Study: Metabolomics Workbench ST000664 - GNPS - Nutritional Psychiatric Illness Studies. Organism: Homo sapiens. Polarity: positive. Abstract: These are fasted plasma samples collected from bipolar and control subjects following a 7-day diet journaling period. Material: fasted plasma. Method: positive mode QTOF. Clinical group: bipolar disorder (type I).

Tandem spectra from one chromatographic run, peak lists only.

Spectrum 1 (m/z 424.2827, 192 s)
1. 89.0632;24
2. 129.0962;14
3. 133.0830;5
4. 149.0268;40
5. 177.1101;23
6. 217.9390;19
7. 230.2489;19
8. 237.1460;24
9. 237.1567;15
10. 239.1457;100
11. 266.1601;8
12. 323.2129;17
13. 323.2281;45
14. 361.2685;6
15. 407.3354;95

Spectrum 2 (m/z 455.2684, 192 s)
1. 321.2103;100
2. 339.2270;16
3. 395.2463;22
4. 455.2699;66

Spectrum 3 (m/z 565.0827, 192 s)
1. 195.0355;22
2. 310.9981;6
3. 329.0069;15
4. 371.0563;100
5. 565.0826;14

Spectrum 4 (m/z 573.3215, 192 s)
1. 119.0859;6
2. 133.1008;6
3. 161.1323;33
4. 195.0356;24
5. 217.0191;82
6. 379.2758;11
7. 411.0404;8
8. 513.2684;8
9. 573.3151;100

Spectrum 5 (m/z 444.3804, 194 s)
1. 59.0625;51
2. 100.1127;10
3. 250.1777;5
4. 309.2069;10
5. 310.2142;27
6. 323.2228;15
7. 324.2297;53
8. 328.2288;8
9. 341.2305;3
10. 342.2335;20
11. 381.3672;6
12. 384.1436;3
13. 384.2540;14
14. 444.3801;100

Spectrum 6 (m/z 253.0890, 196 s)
1. 59.0630;41
2. 116.9687;68
3. 134.9784;5
4. 195.0368;100
5. 253.0903;9

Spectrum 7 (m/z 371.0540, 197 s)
1. 59.0627;27
2. 116.9692;37
3. 195.0346;100
4. 267.0045;7
5. 268.2536;4
6. 268.2660;9
7. 268.9440;10
8. 293.0089;5
9. 311.0010;8
10. 311.0271;5
11. 329.0047;24
12. 330.2471;10
13. 355.0633;7
14. 371.0545;91

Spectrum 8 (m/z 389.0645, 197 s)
1. 116.9687;26
2. 195.0363;100
3. 329.2431;12
4. 371.0548;20
5. 389.0650;6

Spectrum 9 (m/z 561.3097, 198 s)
1. 217.0179;100
2. 367.2817;13
3. 561.3141;27

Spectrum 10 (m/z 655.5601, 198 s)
1. 59.0644;8
2. 394.0861;5
3. 526.1942;5
4. 582.2420;30
5. 638.3072;100
6. 655.5667;50

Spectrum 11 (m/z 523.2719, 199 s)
1. 184.0730;4
2. 195.0366;11
3. 217.0199;43
4. 239.0005;100
5. 323.2277;10
6. 329.2474;15
7. 405.2179;7
8. 482.2200;7
9. 523.2723;85

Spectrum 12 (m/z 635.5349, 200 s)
1. 59.0625;10
2. 172.9581;2
3. 195.0357;2
4. 293.0040;3
5. 329.2407;30
6. 334.0971;2
7. 351.3149;9
8. 355.2180;3
9. 517.2324;5
10. 517.2595;18
11. 575.2958;6
12. 575.3245;2
13. 635.5306;100

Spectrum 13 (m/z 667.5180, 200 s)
1. 195.0341;2
2. 309.2108;17
3. 323.2266;34
4. 327.2207;6
5. 341.2356;13
6. 345.2349;2
7. 383.2470;8
8. 473.3585;2
9. 607.4963;37
10. 625.5166;5
11. 667.5170;100

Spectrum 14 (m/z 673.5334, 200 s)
1. 329.2413;100
2. 367.2828;13
3. 389.2656;6
4. 673.5314;45

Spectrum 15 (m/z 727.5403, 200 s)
1. 309.2096;18
2. 323.2259;12
3. 327.2204;4
4. 341.2361;4
5. 383.2505;12
6. 443.2666;23
7. 607.4958;15
8. 667.5172;100
9. 685.5312;5
10. 727.5384;9

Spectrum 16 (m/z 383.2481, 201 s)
1. 309.2161;4
2. 323.2263;100
3. 341.2398;22
4. 383.2444;16

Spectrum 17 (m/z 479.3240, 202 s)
1. 59.0624;34
2. 195.0358;3
3. 309.2086;3
4. 314.9870;3
5. 323.2269;5
6. 372.1027;1
7. 397.0077;3
8. 443.2692;2
9. 462.3612;2
10. 479.3245;100

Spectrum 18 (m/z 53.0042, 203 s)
1. 53.0057;100
2. 53.0173;15
3. 53.1250;27

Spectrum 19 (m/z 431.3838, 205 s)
1. 83.0840;4
2. 116.9671;17
3. 161.0383;4
4. 163.1509;6
5. 175.1485;7
6. 181.1581;10
7. 195.0377;49
8. 198.1819;5
9. 209.1788;4
10. 211.1672;7
11. 226.1853;4
12. 228.1982;16
13. 237.0816;92
14. 244.1931;25
15. 244.2492;7
16. 431.3814;100

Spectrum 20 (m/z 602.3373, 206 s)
1. 195.0320;6
2. 206.1518;8
3. 217.0154;67
4. 217.1034;6
5. 220.1646;8
6. 221.1688;29
7. 221.1872;8
8. 222.1829;4
9. 248.1559;9
10. 249.1830;6
11. 250.1800;68
12. 266.1697;30
13. 362.3066;29
14. 408.3093;75
15. 482.2193;30
16. 543.2864;10
17. 567.3359;13
18. 602.3284;100

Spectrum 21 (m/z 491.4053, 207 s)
1. 59.0623;52
2. 195.0353;7
3. 394.3210;2
4. 409.2941;7
5. 431.2441;25
6. 433.3478;5
7. 449.2616;2
8. 474.3578;4
9. 491.4020;100

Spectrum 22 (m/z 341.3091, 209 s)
1. 59.0626;100
2. 91.0577;15
3. 99.0080;13
4. 117.0156;12
5. 152.0590;69
6. 153.0719;16
7. 158.9009;13
8. 163.0598;13
9. 165.0708;17
10. 171.0552;13
11. 215.0252;18
12. 228.0951;12
13. 229.0379;20
14. 247.0453;20
15. 259.0656;34
16. 281.1272;12
17. 296.9586;13
18. 323.2310;86

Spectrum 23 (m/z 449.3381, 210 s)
1. 59.0630;79
2. 116.9666;4
3. 129.0569;7
4. 147.0761;3
5. 195.0364;12
6. 255.0042;12
7. 367.2815;10
8. 389.0799;3
9. 389.2610;6
10. 391.2027;4
11. 413.3295;3
12. 414.3284;20
13. 414.3530;5
14. 421.1029;5
15. 431.0207;7
16. 432.3376;29
17. 449.3386;100

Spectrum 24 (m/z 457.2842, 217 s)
1. 323.2250;100
2. 341.2364;23
3. 396.9879;4
4. 397.2624;14
5. 457.2826;99

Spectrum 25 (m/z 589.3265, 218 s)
1. 59.0621;17
2. 119.0879;1
3. 195.0319;1
4. 196.0407;1
5. 201.0424;3
6. 219.0477;1
7. 395.0691;14
8. 395.2731;2
9. 395.2850;1
10. 427.0097;1
11. 445.0260;1
12. 531.2820;1
13. 587.4245;1
14. 589.3268;100

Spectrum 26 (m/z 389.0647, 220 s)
1. 116.9681;27
2. 195.0363;100
3. 371.0547;22
4. 389.0648;7

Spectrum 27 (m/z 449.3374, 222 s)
1. 59.0629;22
2. 129.0577;14
3. 130.0577;5
4. 341.2962;9
5. 341.3203;9
6. 342.3055;100
7. 342.3459;9
8. 381.2989;9
9. 384.3157;13
10. 395.3335;6
11. 396.3064;18
12. 414.3310;72
13. 432.3454;73
14. 449.3400;43

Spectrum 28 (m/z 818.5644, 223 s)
1. 323.2261;13
2. 341.2361;4
3. 397.2635;6
4. 460.2577;65
5. 478.2703;3
6. 755.5682;5
7. 818.5635;100

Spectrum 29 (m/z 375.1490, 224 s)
1. 81.0707;7
2. 138.1493;39
3. 341.3092;100

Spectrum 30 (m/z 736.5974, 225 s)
1. 267.2694;10
2. 268.2720;10
3. 269.2749;4
4. 341.3057;40
5. 342.3089;59
6. 343.3115;34
7. 359.3162;58
8. 360.3194;87
9. 361.3216;54
10. 376.3413;31
11. 377.3452;45
12. 378.2904;78
13. 378.3472;34
14. 557.4434;100
15. 557.9440;4
16. 736.5966;17

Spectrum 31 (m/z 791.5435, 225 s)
1. 323.2261;16
2. 341.2361;4
3. 397.2625;9
4. 415.2764;9
5. 433.2371;8
6. 489.3074;2
7. 663.5237;14
8. 681.5324;19
9. 755.5688;29
10. 791.5463;100

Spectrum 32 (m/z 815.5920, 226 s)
1. 323.2259;24
2. 341.2369;6
3. 397.2605;11
4. 415.2719;6
5. 457.2831;100
6. 663.5222;9
7. 681.5345;11
8. 755.5677;41
9. 815.5907;97

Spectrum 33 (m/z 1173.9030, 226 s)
1. 457.2831;28
2. 755.5670;22
3. 815.5889;100
4. 1173.8947;6

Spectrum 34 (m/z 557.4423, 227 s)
1. 223.0481;6
2. 245.1590;9
3. 323.2263;21
4. 341.2370;4
5. 378.2900;100
6. 415.2729;12
7. 557.4445;82

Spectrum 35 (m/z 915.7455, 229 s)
1. 378.2902;44
2. 557.4427;100
3. 736.5952;24

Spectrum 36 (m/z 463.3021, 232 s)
1. 104.9922;6
2. 329.2409;8
3. 381.2968;100
4. 403.2802;18
5. 463.2994;27

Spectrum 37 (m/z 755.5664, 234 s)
1. 323.2257;24
2. 341.2368;6
3. 396.9937;2
4. 397.2707;44
5. 415.2750;16
6. 489.3250;2
7. 561.3226;3
8. 561.3443;6
9. 663.5240;26
10. 681.5389;27
11. 755.5687;100

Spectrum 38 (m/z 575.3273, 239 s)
1. 217.0186;100
2. 381.2983;15
3. 457.2763;4
4. 515.1685;6
5. 558.4520;9
6. 575.3304;43

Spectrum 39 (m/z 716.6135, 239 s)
1. 358.3085;100
2. 381.2969;26
3. 699.2267;6
4. 716.6108;8

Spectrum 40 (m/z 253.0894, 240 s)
1. 59.0630;45
2. 116.9685;70
3. 134.9779;6
4. 195.0362;100
5. 253.0902;10

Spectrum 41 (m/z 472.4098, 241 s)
1. 59.0636;58
2. 199.1655;7
3. 205.9983;10
4. 311.2872;4
5. 336.1916;5
6. 338.2017;23
7. 341.3065;13
8. 356.2129;11
9. 356.2555;5
10. 387.3098;5
11. 409.3915;6
12. 409.4009;11
13. 412.2226;4
14. 413.2660;13
15. 414.2681;4
16. 437.4037;7
17. 454.2505;4
18. 472.4105;100

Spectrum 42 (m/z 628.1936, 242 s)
1. 207.0329;4
2. 223.0638;24
3. 266.9990;16
4. 281.0514;18
5. 297.0832;7
6. 341.0175;16
7. 355.0703;87
8. 371.1012;100
9. 429.0883;15
10. 445.1198;30
11. 593.1562;6
12. 628.1956;59

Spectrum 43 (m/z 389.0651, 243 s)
1. 116.9679;27
2. 134.9784;4
3. 195.0359;100
4. 371.0547;19
5. 389.0658;7

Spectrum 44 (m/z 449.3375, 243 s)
1. 59.0624;93
2. 414.3326;15
3. 431.0213;4
4. 449.3367;100

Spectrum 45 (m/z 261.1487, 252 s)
1. 56.9710;11
2. 59.0628;11
3. 98.9754;100
4. 99.9794;90
5. 140.0017;69
6. 141.0052;18
7. 141.0341;24
8. 158.9943;19
9. 159.0324;38
10. 160.0066;19
11. 160.0468;25
12. 177.0046;7
13. 177.0563;13
14. 201.0485;71

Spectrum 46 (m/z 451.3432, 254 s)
1. 59.0626;100
2. 60.0684;14
3. 116.9682;4
4. 214.9574;12
5. 341.3059;5
6. 390.9649;34
7. 451.3424;96

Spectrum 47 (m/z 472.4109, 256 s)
1. 59.0633;46
2. 338.2437;4
3. 338.2567;2
4. 352.2598;16
5. 413.2657;31
6. 472.4137;100

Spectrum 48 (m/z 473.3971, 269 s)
1. 59.0628;100
2. 116.9704;7
3. 195.0359;38
4. 237.0823;16
5. 279.0958;25
6. 413.2626;5
7. 473.3915;88

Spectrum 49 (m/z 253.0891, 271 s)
1. 59.0628;39
2. 116.9679;65
3. 134.9787;6
4. 195.0360;100
5. 253.0896;12

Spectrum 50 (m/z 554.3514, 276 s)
1. 217.0177;100
2. 360.3241;6
3. 554.3539;19

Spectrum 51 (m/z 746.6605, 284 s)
1. 360.3229;42
2. 409.3286;100
3. 746.6582;17

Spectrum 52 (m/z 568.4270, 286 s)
1. 145.1034;5
2. 171.1164;3
3. 173.1339;3
4. 175.1433;4
5. 197.1392;3
6. 209.1288;3
7. 211.1459;3
8. 271.2097;3
9. 338.2647;6
10. 351.2588;2
11. 368.3531;2
12. 434.2558;3
13. 455.1099;3
14. 476.3705;11
15. 488.2840;3
16. 508.2925;9
17. 550.4058;5
18. 568.4262;100

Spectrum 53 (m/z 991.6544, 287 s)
1. 59.0652;2
2. 371.2115;2
3. 371.2835;4
4. 509.1833;3
5. 621.3055;21
6. 621.3290;3
7. 679.3687;26
8. 805.2164;2
9. 970.9246;3
10. 991.6500;100

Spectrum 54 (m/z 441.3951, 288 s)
1. 71.0861;10
2. 150.0227;14
3. 155.1410;54
4. 175.1506;8
5. 281.2515;90
6. 299.2521;100
7. 364.1886;22
8. 383.3151;96
9. 441.3919;12

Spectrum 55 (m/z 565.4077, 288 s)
1. 215.1441;5
2. 223.0515;24
3. 271.2051;7
4. 279.1134;13
5. 297.1244;4
6. 335.1776;10
7. 397.0581;7
8. 413.3265;5
9. 431.3353;5
10. 453.1222;26
11. 509.1832;100

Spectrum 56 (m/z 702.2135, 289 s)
1. 149.0499;5
2. 184.0715;6
3. 223.0635;16
4. 266.9980;8
5. 281.0500;14
6. 297.0834;9
7. 341.0172;28
8. 355.0693;58
9. 371.1008;46
10. 429.0879;47
11. 445.1200;37
12. 503.1084;6
13. 519.1246;4
14. 643.2894;100
15. 643.3301;5
16. 644.2990;100
17. 702.2130;83

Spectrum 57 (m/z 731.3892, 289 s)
1. 111.0924;69
2. 184.0730;17
3. 414.3023;6
4. 621.3118;6
5. 731.3929;100

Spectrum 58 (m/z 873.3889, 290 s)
1. 59.0627;10
2. 195.0343;23
3. 253.0889;92
4. 643.2807;4
5. 679.3615;100
6. 873.3815;6

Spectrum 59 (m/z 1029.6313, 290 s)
1. 621.3099;11
2. 622.3121;13
3. 639.3367;5
4. 643.2896;100
5. 1029.6249;44

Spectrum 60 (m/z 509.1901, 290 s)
1. 141.0698;2
2. 159.0778;1
3. 175.0139;1
4. 205.0348;1
5. 213.0656;2
6. 223.0501;19
7. 241.0603;1
8. 279.1150;4
9. 297.1246;2
10. 397.0550;4
11. 453.1250;19
12. 509.1869;100

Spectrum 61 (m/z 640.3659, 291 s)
1. 454.1257;5
2. 455.1280;6
3. 510.1882;13
4. 511.1918;24
5. 566.2501;6
6. 567.2536;22
7. 622.3119;6
8. 623.3148;100

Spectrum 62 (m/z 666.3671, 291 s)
1. 509.1839;11
2. 565.2494;8
3. 621.3092;93
4. 666.3668;100

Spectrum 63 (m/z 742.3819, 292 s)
1. 122.0812;43
2. 184.0782;9
3. 559.4875;10
4. 599.4200;7
5. 660.2374;5
6. 660.2628;3
7. 742.3885;100

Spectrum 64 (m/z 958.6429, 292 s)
1. 509.1816;9
2. 565.2475;10
3. 621.3089;100
4. 958.6399;50

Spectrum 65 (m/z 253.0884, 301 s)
1. 59.0631;42
2. 116.9685;66
3. 134.9785;6
4. 195.0369;100
5. 253.0909;11

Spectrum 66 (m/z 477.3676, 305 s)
1. 59.0634;100
2. 195.0365;8
3. 460.2834;35
4. 477.3651;79

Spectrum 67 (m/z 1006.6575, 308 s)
1. 415.1780;2
2. 487.1916;3
3. 527.2994;1
4. 543.2510;3
5. 599.3226;6
6. 635.2492;6
7. 653.2673;8
8. 675.3419;1
9. 691.3140;3
10. 709.3219;15
11. 731.4061;3
12. 747.3699;2
13. 765.3796;13
14. 803.4221;4
15. 821.4478;14
16. 877.5211;4
17. 944.4695;2
18. 1006.6618;100

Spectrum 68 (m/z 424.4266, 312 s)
1. 59.0631;100
2. 239.1498;6
3. 407.3424;6
4. 424.4245;93

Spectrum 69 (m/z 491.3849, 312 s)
1. 59.0624;97
2. 117.0385;4
3. 195.0361;4
4. 314.2691;6
5. 318.9841;4
6. 433.2610;5
7. 456.3595;16
8. 474.3622;10
9. 491.3853;100

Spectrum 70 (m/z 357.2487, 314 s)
1. 59.0623;2
2. 86.0992;2
3. 118.9220;5
4. 135.1204;2
5. 135.9173;2
6. 154.9374;2
7. 162.9474;24
8. 180.9595;3
9. 184.0775;3
10. 195.0308;3
11. 222.0250;3
12. 236.2397;11
13. 240.0346;8
14. 264.2711;2
15. 284.2632;11
16. 340.1072;3
17. 348.2416;38
18. 357.2503;100

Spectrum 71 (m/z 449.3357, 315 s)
1. 59.0635;100
2. 116.9711;13
3. 195.0407;6
4. 255.0889;13
5. 414.3219;12

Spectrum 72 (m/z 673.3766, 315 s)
1. 59.0667;4
2. 184.0729;100
3. 460.2750;23
4. 638.1817;27

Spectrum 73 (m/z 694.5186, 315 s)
1. 253.2507;2
2. 407.2559;2
3. 448.7841;2
4. 458.4298;1
5. 474.4617;8
6. 492.4820;7
7. 579.5311;35
8. 624.4062;2
9. 664.9764;6
10. 677.4311;5
11. 694.5155;100

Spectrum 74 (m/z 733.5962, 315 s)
1. 184.0731;28
2. 675.5421;100
3. 733.5922;14
